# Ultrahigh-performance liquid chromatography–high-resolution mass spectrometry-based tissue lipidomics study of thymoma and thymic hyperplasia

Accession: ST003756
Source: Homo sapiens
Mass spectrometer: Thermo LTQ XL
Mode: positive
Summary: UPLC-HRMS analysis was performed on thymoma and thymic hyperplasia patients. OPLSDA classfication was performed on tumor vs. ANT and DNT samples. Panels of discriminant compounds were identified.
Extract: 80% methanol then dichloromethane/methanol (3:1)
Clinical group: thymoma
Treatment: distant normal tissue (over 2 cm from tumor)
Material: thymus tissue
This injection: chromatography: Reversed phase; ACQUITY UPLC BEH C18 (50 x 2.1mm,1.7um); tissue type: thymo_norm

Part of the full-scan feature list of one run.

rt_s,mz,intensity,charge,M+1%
872,902.696,1.6e4,1,50
872,832.660,9.2e3,-,-
872,972.783,7.2e3,-,-
873,648.628,9.6e4,1,29
873,777.779,4.4e4,1,49
873,113.107,2.5e4,-,-
873,855.734,9.3e3,1,34
874,639.649,4.1e4,1,34
874,685.535,1.2e4,1,43
874,894.692,9.6e3,1,60
874,691.681,8.5e3,-,-
874,701.511,7.9e3,-,-
875,594.592,5.6e4,1,26
875,824.613,1.9e4,1,57
875,962.798,7.9e3,1,64
876,760.643,3.2e4,1,38
876,732.611,2.4e4,1,43
876,924.783,2.0e4,1,62
876,803.794,1.8e4,1,57
876,115.122,1.4e4,-,-
876,954.772,1.3e4,1,60
876,646.623,1.3e4,-,-
876,1122.783,1.0e4,1,69
876,807.688,9.7e3,-,-
876,990.830,9.2e3,1,69
877,660.638,2.1e4,1,55
877,506.527,1.7e4,1,26
877,556.543,1.1e4,-,-
877,583.611,8.5e3,-,-
877,769.673,8.4e3,-,-
877,754.654,7.4e3,1,49
878,522.595,2.3e4,-,-
878,330.336,1.8e4,-,-
878,592.601,1.6e4,-,-
878,572.487,1.4e4,-,-
878,740.637,1.3e4,1,54
878,826.629,1.3e4,1,49
878,978.830,1.2e4,-,-
878,186.043,9.9e3,-,-
878,632.606,9.1e3,-,-
878,661.656,7.8e3,-,-
878,806.647,7.6e3,-,-
879,872.634,2.8e4,1,60
879,531.531,2.5e4,-,-
879,636.646,2.0e4,-,-
880,549.570,3.1e4,1,35
880,854.742,8.8e3,1,46
880,885.661,7.1e3,-,-
881,268.300,6.6e4,1,14
881,951.803,1.7e4,1,77
881,558.559,1.4e4,1,36
881,880.757,8.7e3,1,59
882,792.670,9.8e4,1,39
882,922.768,2.0e4,1,66
882,860.268,1.4e4,1,80
883,841.712,1.1e4,1,46
884,950.799,2.5e4,-,-
884,894.735,9.5e3,1,63
884,979.834,9.0e3,-,-
884,577.601,9.0e3,-,-
884,802.712,8.4e3,-,-
884,673.538,7.7e3,-,-
884,1044.766,7.2e3,1,70
885,960.730,1.3e4,1,81
885,196.795,1.3e4,-,-
886,871.645,2.8e4,1,38
886,833.708,2.2e4,1,72
886,823.662,2.1e4,1,50
886,910.747,1.3e4,-,-
886,608.596,1.2e4,1,52
887,949.787,3.2e4,-,-
887,852.726,1.1e4,1,40
887,938.779,1.1e4,1,75
887,964.777,9.4e3,1,56
888,920.752,3.8e4,1,52
889,828.684,6.9e4,1,49
889,946.768,3.1e4,1,67
889,776.651,2.7e4,1,33
889,598.575,2.4e4,1,34
889,679.669,2.0e4,1,53
889,550.626,1.4e4,-,-
889,620.632,1.3e4,1,44
889,911.749,8.1e3,-,-
889,696.612,7.7e3,1,51
890,852.681,3.6e4,1,44
890,904.711,2.1e4,1,50
890,722.627,1.6e4,1,32
890,251.143,1.1e4,-,-
890,568.564,9.7e3,-,-
890,579.532,8.4e3,-,-
890,846.714,7.7e3,1,65
890,818.684,7.6e3,1,68
891,948.783,4.4e4,-,-
891,680.479,4.1e4,-,-
891,974.798,3.1e4,1,67
891,619.525,2.1e4,1,40
891,130.158,1.6e4,-,-
891,831.692,1.4e4,1,61
891,694.595,1.3e4,1,54
891,667.506,1.2e4,1,35
891,850.710,1.1e4,-,-
891,800.710,1.1e4,-,-
891,755.654,7.7e3,1,74
892,436.341,4.8e4,-,-
892,666.601,3.3e4,1,46
892,518.527,1.4e4,1,31
892,694.632,8.9e3,1,71
893,668.617,6.4e4,1,38
893,429.404,4.7e4,-,-
893,878.741,1.5e4,1,63
894,876.726,2.3e4,1,54
894,681.481,1.7e4,-,-
894,824.694,7.1e3,-,-
895,677.691,1.0e5,1,37
895,708.510,5.8e4,1,40
895,902.742,5.5e4,1,52
895,250.956,3.0e4,-,-
895,103.122,2.7e4,-,-
895,1153.826,2.0e4,1,58
895,111.091,1.4e4,-,-
895,788.614,9.1e3,1,59
896,1136.800,6.4e4,1,63
896,580.600,1.2e4,1,38
897,904.758,7.5e4,1,51
897,798.679,4.3e4,1,44
897,790.557,2.4e4,-,-
897,223.148,8.9e3,-,-
898,932.790,9.8e4,1,45
898,928.758,6.1e4,1,62
898,221.060,2.3e4,-,-
898,727.621,1.8e4,1,51
898,658.647,7.5e3,-,-
899,958.805,7.8e4,1,49
899,956.789,7.3e4,1,68
899,992.844,1.1e4,1,69
899,920.708,9.0e3,1,74
899,716.637,7.9e3,1,48
900,870.692,4.2e4,1,52
900,880.712,1.2e4,-,-
900,791.561,1.0e4,-,-
900,1018.859,7.1e3,-,-
901,844.676,5.1e4,1,45
901,803.700,2.6e4,1,43
901,818.660,1.3e4,1,54
901,964.814,1.2e4,1,60
901,990.829,1.0e4,1,70
901,942.800,8.5e3,-,-
903,912.763,6.7e4,-,-
903,630.615,2.2e4,1,55
903,894.692,1.9e4,1,53
903,896.706,1.3e4,1,57
903,670.608,9.8e3,1,56
903,881.716,7.9e3,-,-
903,815.886,7.3e3,1,76
904,837.679,7.6e4,1,46
904,974.747,5.2e4,1,49
904,896.710,1.7e4,1,43
904,816.758,1.6e4,1,65
904,953.648,9.6e3,1,73
904,815.457,9.2e3,3,163
904,853.653,8.9e3,-,-
904,1019.638,8.7e3,1,64
904,604.599,8.6e3,-,-
904,815.498,7.9e3,3,141
904,860.635,7.3e3,1,67
905,827.675,1.8e4,2,99
905,203.928,1.8e4,-,-
905,198.690,9.6e3,-,-
905,204.178,8.0e3,-,-
906,885.661,6.8e4,1,60
906,667.669,1.8e4,1,52
907,506.528,6.8e4,1,27
907,634.648,2.5e4,1,44
907,240.268,1.8e4,-,-
907,775.270,1.7e4,1,37
907,523.554,1.1e4,-,-
907,779.794,1.1e4,1,41
907,687.552,1.0e4,1,48
907,872.715,1.0e4,1,51
907,591.581,9.3e3,1,56
907,828.692,8.4e3,-,-
908,734.628,8.7e4,1,34
908,565.565,1.6e4,1,34
908,611.643,1.1e4,-,-
909,762.659,5.5e4,1,52
909,913.766,4.0e4,-,-
909,196.792,1.6e4,-,-
909,266.284,9.7e3,-,-
909,805.811,8.0e4,1,47
909,558.559,3.6e4,-,-
909,828.644,2.4e4,1,53
909,789.678,9.9e3,-,-
909,896.751,7.1e3,-,-
910,922.768,5.9e4,1,53
910,910.746,3.6e4,1,66
910,760.643,2.1e4,1,59
910,663.674,1.5e4,1,38
910,884.731,1.4e4,1,70
910,198.686,7.5e3,-,-
911,802.631,8.1e4,1,39
